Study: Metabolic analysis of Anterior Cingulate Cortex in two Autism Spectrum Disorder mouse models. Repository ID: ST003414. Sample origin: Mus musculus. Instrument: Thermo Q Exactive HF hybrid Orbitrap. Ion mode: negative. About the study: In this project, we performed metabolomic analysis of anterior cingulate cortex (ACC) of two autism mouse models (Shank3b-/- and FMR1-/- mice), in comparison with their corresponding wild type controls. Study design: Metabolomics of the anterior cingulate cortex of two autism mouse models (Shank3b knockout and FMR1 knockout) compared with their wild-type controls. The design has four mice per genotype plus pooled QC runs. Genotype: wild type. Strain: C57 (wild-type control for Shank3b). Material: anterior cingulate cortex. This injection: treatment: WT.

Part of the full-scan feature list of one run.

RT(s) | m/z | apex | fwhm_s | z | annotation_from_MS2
891 | 256.656 | 3.1e6 | 4 | - |
891 | 253.821 | 3.0e6 | 3 | - |
891 | 431.196 | 2.2e6 | 7 | - |
891 | 355.159 | 1.8e6 | 5 | - |
891 | 824.634 | 1.8e6 | 4 | 1 |
891 | 254.001 | 1.9e6 | 5 | - |
891 | 309.242 | 1.5e6 | 7 | - |
892 | 528.311 | 5.9e6 | 5 | 1 |
893 | 776.583 | 1.5e6 | 4 | 1 |
894 | 816.578 | 1.6e6 | 20 | 1 | PC 34:2, C42H80NO8P [M+CH3COO]-
895 | 580.363 | 2.6e7 | 6 | 1 | C28H55NO9P-
895 | 395.230 | 2.4e7 | 26 | - | C18H35O9-
895 | 355.265 | 6.4e6 | 5 | 1 |
895 | 436.284 | 4.0e6 | 6 | 1 | C21H43NO6P-
895 | 917.481 | 3.5e6 | 32 | 2 |
895 | 506.326 | 1.7e6 | 6 | 1 |
895 | 397.227 | 1.4e6 | 12 | - |
895 | 435.253 | 1.3e6 | 5 | 1 |
896 | 365.237 | 5.5e6 | 6 | 1 | C18H37O5S-
896 | 802.600 | 4.6e6 | 4 | 1 |
896 | 729.386 | 2.9e6 | 5 | 1 |
896 | 569.479 | 1.6e6 | 4 | 1 |
896 | 335.257 | 1.2e6 | 9 | - |
897 | 617.465 | 1.6e7 | 5 | 1 |
897 | 387.273 | 5.1e6 | 5 | 1 |
897 | 343.267 | 3.5e6 | 5 | 1 |
897 | 282.162 | 2.6e6 | 3 | - |
897 | 386.277 | 2.5e6 | 5 | - |
897 | 829.663 | 1.7e6 | 7 | 1 |
897 | 457.212 | 1.6e6 | 6 | - |
897 | 603.450 | 1.6e6 | 7 | - |
897 | 458.210 | 1.6e6 | 5 | - |
898 | 281.249 | 1.9e9 | 5 | 1 |
898 | 563.506 | 9.4e6 | 5 | 1 |
898 | 363.253 | 4.3e6 | 5 | 1 |
898 | 396.232 | 5.7e6 | 26 | 1 |
898 | 585.488 | 4.4e6 | 5 | 1 | C36H66NaO4-
898 | 282.683 | 1.7e6 | 5 | - |
898 | 279.825 | 1.7e6 | 6 | - |
898 | 381.175 | 1.8e7 | 3 | 1 |
898 | 158.939 | 1.5e6 | 10 | - |
899 | 599.322 | 3.1e7 | 6 | 1 | LPI 18:0, C27H53O12P [M-H]-
899 | 640.349 | 6.2e6 | 8 | 1 |
899 | 415.266 | 4.8e6 | 4 | 1 |
899 | 455.193 | 4.1e6 | 3 | 1 |
899 | 389.292 | 3.3e6 | 5 | - |
899 | 414.270 | 3.2e6 | 4 | - |
899 | 390.269 | 3.0e6 | 3 | - |
899 | 435.134 | 2.3e6 | 6 | 1 |
899 | 611.527 | 1.5e6 | 3 | 1 |
899 | 907.640 | 1.2e6 | 7 | 1 |
900 | 429.196 | 5.8e6 | 4 | 1 |
900 | 443.281 | 3.4e6 | 3 | 1 |
900 | 232.047 | 3.1e6 | 6 | - |
900 | 442.285 | 2.4e6 | 4 | - |
900 | 117.929 | 1.8e6 | 9 | - |
900 | 696.375 | 1.6e6 | 6 | 1 |
900 | 118.925 | 1.5e6 | 9 | - |
900 | 459.295 | 1.4e6 | 6 | 1 |
900 | 231.051 | 1.4e6 | 6 | - |
900 | 608.323 | 1.4e6 | 7 | - |
901 | 331.265 | 1.5e8 | 4 | 1 | C22H35O2-
901 | 115.921 | 3.5e7 | 50 | - |
901 | 218.032 | 2.5e7 | 6 | - |
901 | 219.028 | 2.0e7 | 6 | - |
901 | 524.301 | 1.8e7 | 5 | 1 |
901 | 116.929 | 1.7e7 | 9 | - |
901 | 217.035 | 1.3e7 | 6 | - |
901 | 462.301 | 4.7e6 | 4 | 1 | C23H46NO6P [M-H]-
901 | 216.854 | 4.5e6 | 7 | - |
901 | 220.027 | 4.3e6 | 8 | 1 |
901 | 244.955 | 4.0e6 | 6 | - | C5H5BrF3N2O-
901 | 261.042 | 3.7e6 | 7 | - |
901 | 216.039 | 2.8e6 | 6 | - |
901 | 243.959 | 2.7e6 | 6 | - |
901 | 142.925 | 2.6e6 | 9 | - |
901 | 200.859 | 2.5e6 | 10 | - |
901 | 233.043 | 2.2e6 | 6 | - |
901 | 748.531 | 2.0e6 | 12 | 1 | C43H76NO7P [M-H]-
901 | 229.943 | 2.0e6 | 6 | - |
901 | 380.191 | 2.0e6 | 6 | 1 |
901 | 113.927 | 1.6e6 | 23 | - |
901 | 306.046 | 1.6e6 | 8 | - |
901 | 594.343 | 1.4e6 | 4 | 1 |
901 | 340.287 | 1.4e6 | 7 | - |
901 | 465.282 | 1.3e6 | 4 | 1 |
901 | 305.050 | 1.2e6 | 8 | - |
901 | 136.892 | 1.2e6 | 30 | - |
902 | 280.265 | 2.2e7 | 7 | - |
902 | 160.936 | 7.1e6 | 9 | - |
902 | 262.039 | 6.1e6 | 7 | - |
902 | 263.035 | 4.3e6 | 7 | - |
902 | 221.024 | 3.2e6 | 7 | - |
902 | 230.939 | 2.5e6 | 6 | - |
902 | 580.327 | 1.5e6 | 5 | 1 | C27H51NO10P-
902 | 260.046 | 1.3e6 | 9 | - |
903 | 409.264 | 1.3e7 | 5 | 1 |
903 | 130.945 | 3.9e6 | 51 | - |
903 | 153.016 | 2.9e6 | 7 | - |
903 | 152.020 | 2.2e6 | 7 | - |
903 | 159.940 | 1.8e6 | 9 | - |
903 | 134.895 | 3.4e6 | 31 | - |
903 | 453.291 | 3.1e6 | 6 | 1 | C22H45O7S-
903 | 471.210 | 1.2e6 | 12 | 1 |
906 | 269.249 | 2.2e7 | 9 | 1 |
907 | 307.265 | 2.3e7 | 5 | 1 |
908 | 596.359 | 2.4e6 | 7 | 1 | C28H55NO10P-
908 | 342.248 | 2.3e6 | 6 | 1 |
908 | 347.244 | 1.2e6 | 14 | 1 |
910 | 480.311 | 2.1e7 | 5 | 1 |
911 | 357.281 | 1.7e6 | 7 | 1 |
911 | 546.321 | 1.3e6 | 9 | 1 |
913 | 295.265 | 6.9e6 | 10 | 1 |
915 | 343.141 | 2.3e6 | 10 | 1 |
916 | 243.215 | 2.3e6 | 13 | 1 |
918 | 333.281 | 2.4e6 | 7 | 1 |
918 | 383.190 | 1.3e6 | 7 | 1 |
919 | 582.379 | 1.4e7 | 5 | 1 | LPC 18:0, C26H54NO7P [M+CH3COO]-
919 | 283.288 | 2.3e6 | 7 | 1 |
919 | 806.630 | 1.9e6 | 5 | 1 |
919 | 571.495 | 1.3e6 | 6 | 1 |
920 | 283.264 | 9.2e8 | 6 | 1 |
920 | 790.542 | 1.3e7 | 10 | 1 | C45H78NO8P [M-H]-
920 | 389.289 | 4.1e6 | 6 | 1 |
920 | 345.282 | 2.9e6 | 7 | 1 |
920 | 567.537 | 2.8e6 | 5 | 1 |
920 | 365.268 | 2.6e6 | 7 | 1 |
920 | 831.678 | 2.3e6 | 6 | 1 |
920 | 388.293 | 2.2e6 | 6 | - |
920 | 589.519 | 1.6e6 | 5 | 1 |
920 | 619.481 | 1.4e6 | 6 | 1 |
922 | 464.316 | 2.3e6 | 5 | 1 | C23H47NO6P-
924 | 443.249 | 1.5e6 | 5 | 1 |
926 | 359.296 | 3.4e6 | 6 | 1 |
926 | 624.559 | 2.5e6 | 8 | 1 | C36H71NO3 [M+CH3COO]-
926 | 564.537 | 1.2e6 | 8 | 1 |
927 | 309.280 | 5.6e7 | 7 | 1 |
928 | 417.323 | 2.3e6 | 5 | 1 |
930 | 308.297 | 8.3e6 | 7 | 1 |
930 | 453.254 | 2.5e6 | 22 | 1 |
930 | 716.526 | 1.3e6 | 10 | 1 |
935 | 857.521 | 1.9e6 | 14 | 1 |
943 | 766.541 | 1.0e7 | 9 | 1 |
945 | 160.936 | 3.6e6 | 22 | - |
949 | 883.537 | 1.9e6 | 18 | 1 | PI 38:5, C47H81O13P [M-H]-
952 | 789.615 | 3.9e6 | 12 | 1 | C43H86N2O8P-
953 | 311.296 | 5.1e6 | 8 | 1 |
953 | 742.542 | 1.5e6 | 11 | 1 |
954 | 821.611 | 1.5e6 | 32 | - |
958 | 792.577 | 1.9e7 | 14 | 1 |
958 | 808.574 | 1.9e6 | 15 | 1 |
960 | 337.312 | 6.4e6 | 7 | 1 |
961 | 892.610 | 2.2e6 | 11 | 1 | C48H84NO8P [M+CH3COO]-
964 | 336.328 | 3.3e6 | 5 | 1 |
964 | 685.404 | 3.3e6 | 69 | 1 |
965 | 625.383 | 2.7e6 | 72 | 1 |
968 | 762.510 | 1.0e7 | 7 | 1 | PE 38:6, C43H74NO8P [M-H]-
968 | 413.186 | 1.2e6 | 64 | 1 |
970 | 818.593 | 3.9e7 | 14 | 1 |
970 | 607.427 | 8.8e6 | 84 | 1 |
970 | 834.589 | 4.3e6 | 16 | 1 |
970 | 639.399 | 1.8e6 | 43 | 1 |
970 | 336.211 | 1.5e6 | 42 | - |
971 | 774.547 | 4.8e6 | 8 | 1 |
971 | 673.483 | 1.6e6 | 17 | 1 | PA 34:1, C37H71O8P [M-H]-
971 | 123.012 | 1.6e6 | 78 | - | C3H7O3S-
972 | 547.405 | 2.5e6 | 41 | 1 |
977 | 846.625 | 4.7e6 | 17 | 1 | PC 36:1, C44H86NO8P [M+CH3COO]-
980 | 738.510 | 3.1e6 | 6 | 1 |
980 | 788.523 | 2.4e6 | 7 | 1 |
981 | 868.610 | 4.4e6 | 11 | 1 | PC 38:4, C46H84NO8P [M+CH3COO]-
981 | 865.505 | 2.1e6 | 9 | 1 |
981 | 700.531 | 1.4e6 | 8 | 1 | C39H76NO7P [M-H]-
983 | 622.543 | 5.7e6 | 8 | 1 | C38H72NO5-
983 | 562.522 | 4.4e6 | 8 | 1 | C36H68NO3-
988 | 339.327 | 1.4e6 | 10 | 1 |
990 | 864.578 | 1.1e7 | 10 | 1 | PC 38:6, C46H80NO8P [M+CH3COO]-
990 | 750.547 | 2.2e6 | 9 | 1 | C43H78NO7P [M-H]-
990 | 880.573 | 1.2e6 | 10 | 1 |
993 | 916.474 | 4.5e6 | 17 | 2 |
993 | 844.610 | 2.8e6 | 16 | 1 | PC 36:2, C44H84NO8P [M+CH3COO]-
993 | 764.522 | 2.5e6 | 8 | 1 | PE 38:5, C43H76NO8P [M-H]-
994 | 834.531 | 1.0e7 | 21 | 1 | PS 40:6, C46H78NO10P [M-H]-
995 | 885.552 | 4.1e6 | 19 | 1 | PI 38:4, C47H83O13P [M-H]-
995 | 365.343 | 1.3e6 | 10 | 1 |
998 | 746.515 | 7.3e6 | 8 | 1 |
1003 | 790.563 | 3.7e6 | 10 | 1 |
1005 | 890.594 | 1.5e6 | 10 | 1 | PC 40:7, C48H82NO8P [M+CH3COO]-
1006 | 840.578 | 6.6e6 | 9 | 1 |
